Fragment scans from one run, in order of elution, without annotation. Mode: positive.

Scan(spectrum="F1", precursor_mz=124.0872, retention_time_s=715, moz=[122.057, 124.087], intensity=[2, 100])

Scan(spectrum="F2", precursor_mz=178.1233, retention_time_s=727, moz=[84.078, 119.045, 138.088, 138.106, 139.989, 151.070, 178.125], intensity=[9, 24, 5, 9, 10, 6, 100])

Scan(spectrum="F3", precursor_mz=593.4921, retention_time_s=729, moz=[83.084, 97.101, 103.097, 164.928, 175.145, 213.132, 292.297, 328.329, 346.789, 350.227, 393.171, 422.069, 424.053, 447.429, 508.539, 511.270, 573.529, 593.489], intensity=[7, 7, 6, 7, 7, 7, 5, 6, 6, 5, 6, 6, 6, 8, 5, 7, 6, 100])

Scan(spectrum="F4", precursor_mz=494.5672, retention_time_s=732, moz=[184.080, 227.032, 234.935, 252.074, 270.317, 280.302, 283.173, 298.039, 314.093, 326.346, 369.227, 377.026, 426.156, 428.973, 454.938, 475.397, 492.538, 494.566], intensity=[4, 3, 3, 4, 9, 4, 3, 4, 3, 7, 4, 3, 3, 3, 3, 4, 5, 100])

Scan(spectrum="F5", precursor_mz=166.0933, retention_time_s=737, moz=[80.946, 120.081, 124.088, 125.074, 125.091, 148.079, 149.058, 151.016], intensity=[27, 81, 100, 50, 36, 64, 34, 40])

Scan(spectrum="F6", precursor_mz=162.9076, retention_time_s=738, moz=[87.027, 98.057, 115.021, 116.990, 117.039, 123.080, 136.089, 158.065, 161.110, 162.906], intensity=[33, 23, 34, 10, 16, 18, 15, 14, 16, 100])

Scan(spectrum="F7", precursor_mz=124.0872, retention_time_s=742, moz=[106.037, 124.088], intensity=[2, 100])

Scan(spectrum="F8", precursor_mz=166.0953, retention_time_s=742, moz=[81.041, 84.036, 124.085, 125.081, 147.094], intensity=[16, 19, 100, 21, 23])

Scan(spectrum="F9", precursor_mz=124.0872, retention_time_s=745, moz=[123.052, 123.093, 123.965, 124.043, 124.087, 124.116], intensity=[1, 15, 3, 5, 100, 2])

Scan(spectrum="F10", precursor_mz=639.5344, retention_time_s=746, moz=[186.078, 215.142, 223.136, 277.187, 332.265, 380.745, 572.525, 573.551, 636.417, 636.533, 636.940, 637.177, 637.325, 637.440, 637.536, 637.685, 637.798, 639.535], intensity=[5, 5, 4, 5, 5, 4, 6, 6, 8, 36, 12, 10, 4, 24, 19, 12, 4, 100])

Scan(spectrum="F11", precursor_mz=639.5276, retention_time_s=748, moz=[223.060, 241.078, 253.839, 264.922, 355.272, 379.298, 572.540, 601.524, 633.282, 635.494, 636.532, 636.936, 637.185, 637.263, 637.440, 637.529, 637.684, 639.533], intensity=[2, 2, 2, 2, 2, 2, 5, 2, 2, 2, 36, 5, 12, 2, 13, 20, 9, 100])

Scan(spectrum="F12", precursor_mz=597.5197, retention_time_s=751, moz=[95.088, 97.102, 161.127, 189.073, 197.129, 229.139, 250.130, 266.282, 286.260, 581.661, 594.448, 594.494, 594.594, 595.301, 595.412, 595.503, 595.572, 597.520], intensity=[4, 6, 4, 5, 5, 4, 4, 3, 4, 5, 4, 35, 8, 4, 4, 61, 5, 100])

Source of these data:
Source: Mus musculus
Instrument: maXis
Health: NASH, obesity, HCC,CD8KO, ABX
Genotype: Cd8a knockout
Strain: C57Bl/6
Extract: ethanol-water (9:1)
Treatment: high-fat diet
Material: feces
Method: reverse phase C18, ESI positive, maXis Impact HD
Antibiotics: ampicillin, vancomycin, neomycin, metronidazole
Time: 11 months
Data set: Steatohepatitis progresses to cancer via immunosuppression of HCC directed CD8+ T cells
